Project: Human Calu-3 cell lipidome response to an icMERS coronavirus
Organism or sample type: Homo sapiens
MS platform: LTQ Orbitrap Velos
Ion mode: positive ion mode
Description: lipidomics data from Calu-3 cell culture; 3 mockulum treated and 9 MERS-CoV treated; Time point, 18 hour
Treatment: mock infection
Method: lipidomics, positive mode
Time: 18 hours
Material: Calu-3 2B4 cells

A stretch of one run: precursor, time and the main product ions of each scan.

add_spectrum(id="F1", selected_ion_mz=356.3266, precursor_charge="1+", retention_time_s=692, msms=[(347.3403,44),(340.2547,71),(339.2808,364),(338.2938,1000),(326.1777,112),(321.3930,44),(318.3486,185),(314.1894,67),(311.3344,182),(300.1165,101),(298.2103,83),(284.3173,169),(283.2562,65),(270.3111,127),(268.3125,114),(267.0658,132),(256.2126,60),(254.2200,44),(245.2043,67),(233.0425,166),(189.1408,70),(185.1277,89),(183.1153,75),(167.0730,46),(149.0037,64),(143.0001,62),(135.1282,82),(95.1272,53)])

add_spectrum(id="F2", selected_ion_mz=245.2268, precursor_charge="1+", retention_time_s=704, msms=[(228.1389,44),(227.0957,70),(217.1418,319),(203.0689,265),(189.0984,625),(177.0947,121),(175.0787,1000),(163.1395,494),(161.0280,829),(151.0841,102),(149.0119,414),(146.9942,499),(137.0976,123),(135.0030,256),(133.1014,372),(123.1396,135),(121.0735,301),(119.0170,122),(109.0776,98),(107.0673,31),(104.9820,70),(93.0282,32),(81.0036,62),(71.0591,33)])

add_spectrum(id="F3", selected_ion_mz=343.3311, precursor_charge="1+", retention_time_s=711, msms=[(326.2209,693),(325.1073,1000),(315.2679,81),(311.1273,148),(300.7513,113),(299.1966,97),(297.2989,182),(296.1616,117),(289.2645,201),(287.3092,445),(282.3130,148),(280.2893,601),(273.1117,77),(271.2425,214),(269.3293,145),(259.2747,98),(256.2065,166),(255.1915,71),(243.0372,82),(233.2577,86),(223.0261,142),(221.2067,351),(219.1418,99),(211.1926,141),(202.0441,73),(197.1066,127),(195.0776,91),(125.0861,76)])

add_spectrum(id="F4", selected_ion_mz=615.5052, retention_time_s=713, msms=[(599.5801,153),(598.3896,434),(597.6674,443),(571.3510,127),(570.4462,186),(559.1558,93),(557.1686,194),(555.4072,214),(554.3251,95),(549.9781,124),(542.5458,195),(539.5097,253),(533.3729,155),(531.2944,1000),(530.3047,166),(529.4030,209),(528.1783,92),(503.4935,194),(497.3058,82),(476.4766,236),(462.4498,136),(434.3535,84),(392.3698,182),(359.1648,165),(356.3037,92),(320.3463,246),(275.1197,96),(237.2827,102)])

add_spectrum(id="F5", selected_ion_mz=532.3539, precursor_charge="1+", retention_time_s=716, msms=[(532.3541,55),(487.2967,319),(431.2338,870),(375.1716,1000),(319.1086,36)])

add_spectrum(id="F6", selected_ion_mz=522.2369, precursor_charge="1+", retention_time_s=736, msms=[(513.3848,116),(505.2329,397),(504.4354,1000),(501.2014,385),(494.3643,148),(486.8429,71),(478.3080,107),(477.3915,74),(466.1894,137),(464.3258,80),(462.3003,77),(449.1031,372),(444.3887,134),(441.1863,108),(440.2216,115),(435.1722,61),(421.3630,120),(417.2695,96),(409.2595,97),(400.3079,153),(376.2895,76),(346.2602,72),(337.3849,686),(320.2661,103),(234.0230,76),(206.8626,57),(199.1652,87),(194.9999,85)])

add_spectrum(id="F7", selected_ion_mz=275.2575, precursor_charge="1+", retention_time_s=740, msms=[(259.2731,46),(257.3161,136),(219.1323,77),(191.2228,30),(111.0426,30),(107.0139,1000),(89.0724,251)])

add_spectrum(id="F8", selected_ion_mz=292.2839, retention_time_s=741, msms=[(276.2562,60),(275.2327,1000),(274.2886,288),(258.2936,30),(257.3192,244),(250.2214,114),(247.2621,53),(239.1453,40),(234.2533,32),(233.2451,98),(221.2256,49),(196.2344,37),(170.1577,144),(169.1598,69),(152.0865,31),(149.0848,50),(142.1212,36),(131.1155,293),(127.0630,37),(113.0048,101),(111.1095,32),(109.1135,51),(83.0663,34)])

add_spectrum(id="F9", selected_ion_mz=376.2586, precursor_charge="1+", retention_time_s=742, msms=[(359.2966,80),(358.3353,81),(321.1452,72),(320.1071,1000),(319.1033,213),(293.1353,69),(292.1221,78),(264.1318,33)])

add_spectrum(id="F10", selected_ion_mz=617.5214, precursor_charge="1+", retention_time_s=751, msms=[(600.9150,855),(599.3292,629),(581.4688,157),(576.1233,130),(573.2418,211),(561.2861,128),(559.4939,186),(557.4736,242),(542.2329,157),(540.0826,183),(533.2496,481),(532.3494,448),(529.1987,335),(517.6219,129),(506.4318,310),(504.4371,105),(503.4169,223),(480.0016,281),(455.3592,155),(357.2964,113),(342.0613,95),(336.2691,93),(321.3364,326),(320.2448,1000),(303.1409,161),(227.1813,96),(222.2621,125),(165.0898,157)])

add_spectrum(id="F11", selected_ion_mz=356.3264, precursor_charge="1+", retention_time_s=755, msms=[(353.1507,80),(320.2397,82),(318.2400,1000),(310.1868,125),(289.8356,76),(271.2620,75),(256.2406,92),(234.1208,151),(205.1814,79),(166.0031,71),(154.9839,84),(128.9524,124),(97.9368,90)])

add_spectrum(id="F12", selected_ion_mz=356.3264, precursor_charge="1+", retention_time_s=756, msms=[(339.9747,50),(339.2373,252),(338.3120,459),(324.2635,73),(320.3045,119),(319.2624,130),(318.2628,1000),(313.1870,37),(312.1211,36),(311.2311,139),(309.3032,98),(292.1279,73),(284.3285,57),(277.2033,47),(273.0962,54),(268.0485,38),(256.1832,111),(248.2147,35),(245.1430,32),(239.2201,41),(238.1989,64),(235.0471,56),(234.0156,234),(233.1378,45),(224.2589,32),(191.1573,34),(177.0255,42),(128.1662,36)])

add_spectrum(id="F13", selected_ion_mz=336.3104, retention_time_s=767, msms=[(318.2376,107),(248.1622,39),(234.1461,62),(220.1306,1000),(194.1149,46),(165.1122,111)])

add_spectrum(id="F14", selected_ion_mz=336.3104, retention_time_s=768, msms=[(319.2927,237),(318.2720,968),(276.3298,44),(262.2849,53),(248.2622,53),(234.2515,77),(220.9216,33),(220.1230,1000),(219.2740,46),(208.1611,154),(194.1425,195),(190.2137,40),(182.1786,51),(180.1101,36),(166.1568,50),(165.1349,182),(164.1432,73)])

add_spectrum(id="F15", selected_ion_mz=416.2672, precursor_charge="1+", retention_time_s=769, msms=[(408.3706,58),(400.4787,68),(399.4120,594),(398.2856,1000),(390.9485,48),(389.2497,67),(387.7520,64),(384.1756,139),(381.1378,150),(372.3398,75),(371.2556,714),(365.4203,55),(363.1273,79),(357.2281,87),(356.2803,139),(353.4103,224),(345.2667,105),(338.2491,108),(335.3432,52),(331.3034,59),(328.6609,73),(297.3268,95),(289.2744,44),(287.2726,91),(262.2321,52),(261.2644,79),(253.2842,82),(221.1677,84)])

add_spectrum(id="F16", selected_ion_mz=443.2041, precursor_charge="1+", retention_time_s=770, msms=[(435.3292,457),(434.2173,290),(426.3560,309),(425.3376,1000),(424.3861,156),(415.4354,90),(407.4116,116),(401.3250,220),(397.3669,675),(386.1400,90),(385.3985,147),(383.2153,291),(358.2353,313),(355.3354,71),(351.0219,77),(345.2521,67),(341.3567,67),(340.2428,179),(324.3412,151),(323.2927,143),(255.1791,78),(254.1516,105),(243.1232,164),(235.2244,91),(195.1770,146),(183.0379,69),(178.1010,70),(144.9902,155)])

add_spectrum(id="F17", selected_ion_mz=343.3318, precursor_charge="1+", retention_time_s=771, msms=[(341.2252,1000),(325.2316,121),(319.2436,66),(223.1124,63),(168.1026,45),(105.0334,145)])

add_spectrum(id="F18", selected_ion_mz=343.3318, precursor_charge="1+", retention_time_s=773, msms=[(341.3321,73),(325.2906,120),(280.2519,1000)])

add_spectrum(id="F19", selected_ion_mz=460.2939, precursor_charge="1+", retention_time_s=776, msms=[(348.2838,1000),(342.2382,604),(215.9610,399),(205.1920,386),(164.9202,782),(140.1437,502),(114.8577,403)])

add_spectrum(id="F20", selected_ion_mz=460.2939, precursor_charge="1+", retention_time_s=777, msms=[(454.3110,189),(443.3802,364),(442.4516,753),(426.4463,84),(425.4035,137),(417.4823,113),(415.3053,194),(404.4490,287),(403.1599,174),(402.1842,118),(401.1866,116),(400.2921,244),(380.4131,1000),(379.3347,71),(365.1796,72),(362.3589,154),(349.4274,103),(348.3580,900),(347.3729,123),(342.3716,151),(341.3562,110),(330.2997,87),(320.2249,393),(307.2855,80),(300.2726,74),(280.2559,94),(261.0840,97),(210.2200,491)])

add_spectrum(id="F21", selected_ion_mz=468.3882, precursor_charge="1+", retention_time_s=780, msms=[(451.3629,81),(283.1747,173),(257.2475,84),(239.1484,53),(195.1225,62),(184.0731,664),(177.1119,296),(133.0857,1000),(117.0906,52),(111.1166,39),(97.1009,35)])

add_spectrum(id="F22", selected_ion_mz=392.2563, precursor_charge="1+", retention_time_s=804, msms=[(374.2434,111),(308.1863,1000),(307.1841,631),(306.1809,179)])

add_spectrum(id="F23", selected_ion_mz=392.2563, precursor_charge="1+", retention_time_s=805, msms=[(374.2719,1000),(309.1431,30),(308.1877,302),(307.2051,83),(290.1544,74)])

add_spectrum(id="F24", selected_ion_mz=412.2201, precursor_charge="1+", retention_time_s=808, msms=[(412.2204,191),(356.1578,539),(355.1501,1000),(313.1521,162),(298.0806,40),(271.0924,34),(257.0894,54)])

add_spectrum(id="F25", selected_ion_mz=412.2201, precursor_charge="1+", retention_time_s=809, msms=[(394.2820,51),(369.2569,112),(357.2679,93),(356.1438,1000),(355.1593,305),(313.1208,68)])

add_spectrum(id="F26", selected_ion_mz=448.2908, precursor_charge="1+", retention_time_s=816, msms=[(432.2050,32),(431.3532,84),(430.4491,124),(404.3706,297),(390.2747,1000),(385.4107,59),(290.1445,45)])

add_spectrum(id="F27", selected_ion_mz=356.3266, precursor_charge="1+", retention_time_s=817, msms=[(318.2387,1000),(299.9139,401),(275.0574,425),(234.1177,464),(220.9741,382),(181.2287,380),(139.1855,430),(105.0068,354),(104.9657,379)])

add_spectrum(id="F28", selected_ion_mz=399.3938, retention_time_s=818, msms=[(299.1617,286),(243.0988,41),(200.2007,304),(199.0729,1000),(143.0103,115),(124.9997,36),(101.0958,108),(98.9838,54)])

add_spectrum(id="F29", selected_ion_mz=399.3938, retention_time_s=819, msms=[(300.1248,34),(299.1066,1000),(200.1142,652),(199.0085,133)])

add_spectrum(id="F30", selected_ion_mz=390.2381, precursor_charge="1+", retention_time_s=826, msms=[(362.2724,55),(307.1608,182),(306.1969,1000),(223.0853,35)])

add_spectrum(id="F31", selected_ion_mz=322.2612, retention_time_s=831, msms=[(305.2737,1000),(304.2149,903),(295.1495,100),(294.3255,90),(290.1974,77),(287.2309,167),(281.1628,49),(280.2729,37),(277.1764,118),(274.1150,67),(267.0807,161),(264.1974,45),(263.0883,68),(262.1372,47),(245.1424,85),(208.1216,44),(206.9556,47),(198.0247,53),(184.1736,37),(95.0222,39)])

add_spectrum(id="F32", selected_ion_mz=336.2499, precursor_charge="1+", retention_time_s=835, msms=[(319.2325,150),(318.2089,1000),(291.2617,124),(281.0858,31),(220.1106,56),(208.0880,42),(206.0393,478),(194.0547,297),(182.0835,82),(180.0587,119),(166.0561,87),(165.0312,174),(164.0720,67),(151.1161,65),(93.9715,30)])

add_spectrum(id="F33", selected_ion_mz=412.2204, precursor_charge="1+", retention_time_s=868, msms=[(412.2203,762),(369.2144,48),(356.1579,809),(355.1502,1000),(313.1522,204),(257.0898,40)])

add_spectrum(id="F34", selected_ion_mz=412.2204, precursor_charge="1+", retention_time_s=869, msms=[(369.2239,127),(357.1765,98),(356.1717,1000),(355.1437,323),(313.1384,70)])

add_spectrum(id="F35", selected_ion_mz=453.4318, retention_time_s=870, msms=[(437.3770,36),(436.4099,112),(435.3038,318),(394.3132,33),(393.3172,69),(379.3897,55),(372.4603,30),(371.1971,82),(369.2841,50),(368.2026,52),(321.2408,42),(312.3207,220),(311.2428,33),(300.3101,33),(228.1419,532),(227.1524,1000),(226.1649,474)])

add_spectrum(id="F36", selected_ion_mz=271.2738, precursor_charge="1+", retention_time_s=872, msms=[(245.0590,490),(215.1447,1000),(207.8607,415),(205.2623,534),(187.1102,552),(186.9125,715),(160.0887,402),(160.0795,376),(154.1344,457),(121.1024,435),(109.1016,659),(101.1115,398)])

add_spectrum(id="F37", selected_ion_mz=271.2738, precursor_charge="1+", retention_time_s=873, msms=[(254.9517,135),(254.2816,748),(253.1447,1000),(244.2578,104),(243.2777,198),(239.1486,66),(236.2007,101),(235.2025,124),(229.2123,282),(226.1894,62),(225.1367,274),(217.1885,86),(215.1562,319),(214.0844,69),(213.2035,188),(211.1850,194),(201.1573,90),(197.1728,73),(193.1839,80),(189.2184,135),(187.1088,234),(183.2101,78),(175.1535,62),(159.1026,209),(129.0244,67),(123.0507,126),(111.0986,130),(95.0424,115)])

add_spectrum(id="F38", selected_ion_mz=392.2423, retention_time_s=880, msms=[(392.2441,1000),(374.2428,24),(364.2492,18),(309.1696,19),(308.1866,579),(307.1842,300),(306.1809,103),(290.1816,18)])

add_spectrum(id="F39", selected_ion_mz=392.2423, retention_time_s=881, msms=[(374.3142,1000),(364.3181,49),(309.2040,113),(308.2263,675),(307.2022,233),(306.2391,64),(290.1982,254),(289.2124,80)])

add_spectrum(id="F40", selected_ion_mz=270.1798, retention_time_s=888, msms=[(253.2126,771),(252.2432,1000),(242.2398,57),(235.2502,361),(234.2621,185),(228.2865,43),(226.1048,63),(217.2043,76),(212.2458,45),(211.2167,154),(210.1296,51),(207.1501,100),(200.2535,43),(188.0146,45),(178.1677,62),(171.1487,56),(157.1475,67),(141.0966,41),(123.1398,53),(112.0548,50)])

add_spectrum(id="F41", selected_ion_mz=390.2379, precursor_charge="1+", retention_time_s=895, msms=[(372.4147,41),(362.3806,47),(307.2034,161),(306.2025,1000),(292.2704,50)])

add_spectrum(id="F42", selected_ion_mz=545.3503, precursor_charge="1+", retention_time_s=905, msms=[(536.8200,125),(528.3034,447),(527.4670,1000),(518.0330,123),(515.4683,94),(510.5538,149),(507.3993,144),(503.3559,92),(501.2346,115),(494.7011,154),(487.3258,93),(485.3613,245),(469.4237,131),(461.3431,122),(459.3041,250),(451.3557,108),(441.3805,318),(428.3968,118),(349.3884,91),(322.2930,100),(320.7952,100),(319.9888,111),(284.0976,373),(282.0893,301),(266.1745,516),(208.0127,467),(185.0491,116),(184.1758,188)])

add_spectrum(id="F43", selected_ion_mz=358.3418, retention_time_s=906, msms=[(341.2510,55),(340.3221,42),(321.3086,62),(320.2822,1000),(245.1737,108)])

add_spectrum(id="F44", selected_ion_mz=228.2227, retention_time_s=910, msms=[(211.1300,1000),(210.1387,64),(193.1330,415),(192.1188,35),(191.0996,81)])

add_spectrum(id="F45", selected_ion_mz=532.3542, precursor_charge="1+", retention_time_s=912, msms=[(532.3542,119),(487.2958,305),(431.2334,840),(375.1713,1000),(319.1083,33)])

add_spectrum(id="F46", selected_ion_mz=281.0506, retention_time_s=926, msms=[(264.2154,881),(263.2188,1000),(246.2712,324),(245.2087,386),(225.0920,35),(221.2520,36),(197.1890,34),(179.1580,58),(165.1050,41),(155.0426,47),(151.0969,35),(135.0933,31),(109.0515,36)])

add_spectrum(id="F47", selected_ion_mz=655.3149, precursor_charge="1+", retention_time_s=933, msms=[(655.3153,330),(599.2528,1000),(543.1905,955),(487.1282,107),(369.1824,398),(313.1198,225),(283.1091,84),(181.0260,67)])

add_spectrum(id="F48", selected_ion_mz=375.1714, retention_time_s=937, msms=[(375.1717,468),(319.1089,1000),(263.0465,598)])

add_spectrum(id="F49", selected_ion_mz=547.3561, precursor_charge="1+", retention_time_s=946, msms=[(530.4575,483),(529.4190,101),(505.2749,107),(488.3905,61),(487.3360,1000)])

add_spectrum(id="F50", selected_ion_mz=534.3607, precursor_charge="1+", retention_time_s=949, msms=[(534.3559,76),(489.3036,468),(488.3033,67),(433.2402,1000),(432.2374,444),(431.2294,49),(377.1778,877),(376.1749,697),(375.1729,161)])

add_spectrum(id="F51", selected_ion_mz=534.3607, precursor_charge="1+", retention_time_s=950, msms=[(489.3633,1000),(488.4009,180),(433.2868,157),(432.3102,73)])
